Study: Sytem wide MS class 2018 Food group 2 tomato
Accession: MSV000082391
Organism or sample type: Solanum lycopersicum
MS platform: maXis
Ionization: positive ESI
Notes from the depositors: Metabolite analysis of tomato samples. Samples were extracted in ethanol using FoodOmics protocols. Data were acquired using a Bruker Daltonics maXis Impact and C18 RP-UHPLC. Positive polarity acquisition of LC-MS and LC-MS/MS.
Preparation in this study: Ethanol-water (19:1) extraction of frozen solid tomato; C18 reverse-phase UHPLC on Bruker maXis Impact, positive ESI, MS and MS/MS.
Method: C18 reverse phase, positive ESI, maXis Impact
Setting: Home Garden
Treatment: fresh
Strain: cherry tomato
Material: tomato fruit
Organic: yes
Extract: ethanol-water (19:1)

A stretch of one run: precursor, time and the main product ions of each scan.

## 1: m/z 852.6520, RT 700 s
216.9230;4.9 226.9522;5.2 705.4954;5.3 783.4404;5.4 831.5134;9.8 832.5256;4.0 849.7327;5.3 852.6528;100.0

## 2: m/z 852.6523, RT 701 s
226.9549;6.8 705.5092;10.6 783.4583;4.8 831.5167;10.1 832.5237;7.6 852.6561;100.0

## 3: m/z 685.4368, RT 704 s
685.4362;100.0

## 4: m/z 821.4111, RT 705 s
158.9675;3.9 226.9541;3.5 685.4360;100.0 686.4390;38.1 687.4458;16.3 819.5790;3.5

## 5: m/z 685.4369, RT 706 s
685.4362;100.0

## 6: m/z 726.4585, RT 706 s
226.9514;3.2 575.4999;2.2 685.4345;100.0 686.4401;52.3 687.4412;10.9 723.4962;2.4 724.4966;2.6

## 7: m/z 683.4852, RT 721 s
295.8971;3.7 615.4976;100.0 616.5024;45.4 617.5020;10.8

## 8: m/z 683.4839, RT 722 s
337.2755;2.1 359.2560;2.6 615.4978;100.0 616.4991;49.0 617.5028;7.5

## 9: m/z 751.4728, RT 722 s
90.9774;3.4 148.9982;3.2 615.4960;100.0 616.4998;57.1 617.5015;13.1 627.4669;4.1

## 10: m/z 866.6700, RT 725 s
226.9517;4.2 615.4982;3.3 863.4900;17.2 864.5013;9.7 866.6715;100.0

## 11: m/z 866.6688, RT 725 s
226.9529;6.1 863.4999;14.1 864.5004;5.6 866.6693;100.0

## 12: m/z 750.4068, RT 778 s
148.9995;5.0 220.9529;3.3 226.9523;4.2 368.9523;3.3 436.9436;3.5 541.9470;3.3 693.3546;3.2 695.3505;3.9 709.3817;100.0 710.3854;45.3
711.3806;53.0 712.3857;21.0 747.4929;12.4 748.4965;4.2

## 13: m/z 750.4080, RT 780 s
148.9975;4.1 226.9529;6.1 436.9413;5.1 709.3805;100.0 710.3860;56.9 711.3831;48.1 712.3845;21.8 747.4856;5.0

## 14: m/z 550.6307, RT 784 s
90.9766;8.6 109.1056;7.9 119.0867;6.7 121.1001;5.8 135.1167;5.4 145.1048;6.0 173.1324;7.7 177.1630;5.3 183.1175;9.1 550.6291;100.0

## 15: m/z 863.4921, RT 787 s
226.9502;3.1 583.2599;7.1 584.2516;2.6 605.2358;3.2 607.2483;3.9 641.5091;4.3 793.4818;2.6 861.4786;44.5 863.4903;100.0

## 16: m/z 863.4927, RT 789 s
158.9633;3.8 200.9506;4.7 216.9239;5.8 226.9533;11.7 320.8664;3.6 388.8535;8.2 456.8405;7.8 524.8251;4.8 583.2498;16.5 584.2528;5.7
592.8052;4.2 605.2382;6.2 607.2582;6.1 641.5066;4.1 773.5155;5.7 793.4924;5.9 861.4762;73.7 863.4943;100.0

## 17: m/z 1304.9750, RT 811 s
622.0373;6.4 701.9636;100.0 702.9634;16.8 703.9651;34.1 704.9616;5.8 711.9541;10.7 1304.9606;9.1
